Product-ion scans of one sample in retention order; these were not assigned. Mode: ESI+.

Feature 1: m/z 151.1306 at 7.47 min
120.0819 (11)
134.0965 (41)
135.1038 (100)
136.1070 (13)
151.1302 (25)

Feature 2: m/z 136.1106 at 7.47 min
91.0531 (12)
94.9039 (10)
101.9477 (10)
104.0260 (11)
106.0658 (20)
120.0795 (13)
121.0869 (9)
136.1113 (100)

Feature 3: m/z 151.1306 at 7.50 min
104.0503 (3)
120.0809 (6)
122.0547 (3)
129.0858 (3)
134.0959 (35)
134.9439 (4)
135.1040 (100)
136.1066 (16)
151.1293 (23)

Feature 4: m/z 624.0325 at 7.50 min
331.9538 (3)
393.9709 (5)
413.9772 (3)
455.9857 (5)
475.9924 (6)
477.9873 (5)
540.0053 (11)
558.0132 (4)
622.0291 (100)
624.0386 (4)

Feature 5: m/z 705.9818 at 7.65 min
240.7469 (8)
256.9157 (7)
280.9504 (11)
283.1732 (9)
293.9983 (11)
314.9213 (11)
348.9578 (14)
356.8162 (10)
383.8548 (9)
390.2094 (8)
443.2165 (10)
473.8276 (7)
483.9140 (9)
484.8995 (9)
553.9506 (7)
563.5327 (9)
601.7284 (8)
615.1940 (9)
618.8870 (8)
622.0299 (10)
622.8541 (14)
632.5276 (12)
642.9408 (9)
644.0093 (100)
644.1019 (8)
645.0042 (15)
645.6130 (9)
648.1744 (11)

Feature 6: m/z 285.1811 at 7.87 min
101.9497 (13)
123.1124 (12)
133.0869 (13)
151.0079 (9)
152.1129 (12)
155.0851 (13)
156.9794 (12)
169.9800 (14)
180.1111 (11)
183.0046 (12)
188.9893 (11)
192.9690 (12)
192.9911 (12)
195.1009 (9)
195.9580 (14)
196.9148 (12)
211.0972 (13)
238.9222 (15)
248.0708 (13)
251.0261 (12)
251.9887 (10)
255.1738 (13)
264.9299 (11)
270.1579 (10)
272.9389 (14)
280.9368 (10)
283.2536 (12)
285.1813 (100)

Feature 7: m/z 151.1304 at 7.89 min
120.0802 (5)
132.0049 (3)
134.0958 (39)
135.1042 (100)
136.1070 (13)
151.1304 (21)

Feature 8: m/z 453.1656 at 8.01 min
135.0803 (17)
176.9361 (10)
201.9427 (15)
228.9687 (10)
241.1515 (10)
259.9070 (12)
266.9583 (12)
276.9152 (19)
287.0173 (11)
304.3594 (19)
311.9755 (17)
323.2111 (16)
344.9541 (10)
359.9659 (16)
368.4316 (17)
369.8043 (12)
370.8805 (13)
379.9460 (20)
390.0363 (14)
394.9091 (12)
410.0974 (14)
413.2632 (12)
414.0120 (15)
414.8831 (12)
437.1245 (19)
439.6664 (12)
451.3228 (12)
453.1674 (100)

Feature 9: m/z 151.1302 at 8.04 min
106.0659 (3)
107.0709 (4)
117.0573 (3)
118.0641 (3)
120.0782 (19)
122.0172 (3)
132.0000 (3)
134.0969 (43)
135.1041 (100)
136.1083 (14)
149.1160 (4)
149.1426 (3)
151.1310 (21)

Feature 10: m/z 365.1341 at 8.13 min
101.9477 (12)
133.1008 (12)
135.0018 (15)
148.9288 (13)
159.1212 (14)
171.0299 (14)
188.9839 (15)
194.9703 (11)
201.1573 (11)
241.9775 (14)
275.1794 (12)
284.9309 (12)
285.1829 (11)
312.9185 (15)
317.8844 (13)
323.1827 (13)
324.7839 (14)
324.8736 (18)
325.2181 (11)
327.9335 (13)
329.2863 (12)
338.9885 (14)
342.0735 (16)
343.2339 (11)
343.8758 (11)
344.0345 (20)
349.2851 (11)
365.1338 (100)

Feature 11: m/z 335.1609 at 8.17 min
122.0745 (11)
123.0793 (7)
140.9156 (11)
150.1239 (7)
153.1407 (8)
192.9110 (6)
212.9374 (8)
216.9464 (9)
227.1505 (8)
230.9214 (7)
235.0162 (9)
239.9046 (7)
247.2034 (7)
257.1934 (14)
258.1998 (7)
267.0950 (6)
270.9174 (10)
271.1959 (6)
274.2129 (9)
289.2268 (7)
299.1944 (7)
317.2212 (7)
318.2251 (7)
320.2235 (6)
321.8492 (8)
329.8572 (6)
333.2356 (8)
335.1613 (100)

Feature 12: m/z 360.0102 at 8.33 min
105.0372 (71)
124.9876 (58)
154.9512 (78)
189.0304 (58)
201.0867 (68)
203.9131 (59)
216.1820 (70)
221.1881 (56)
222.9408 (69)
241.0836 (62)
247.9361 (70)
273.9262 (56)
275.0968 (56)
275.9756 (79)
299.9211 (53)
309.9822 (68)
312.9571 (68)
315.9392 (62)
320.2840 (74)
323.1898 (60)
323.9416 (55)
326.0548 (67)
337.0126 (57)
337.2392 (63)
339.8757 (56)
341.2346 (78)
350.1559 (53)
358.2781 (100)

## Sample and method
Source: Veillonella oral taxon 158
Acquired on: maXis
Material: biofilm extract
Dataset: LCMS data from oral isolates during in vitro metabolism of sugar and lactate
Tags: oral bacteria
Repository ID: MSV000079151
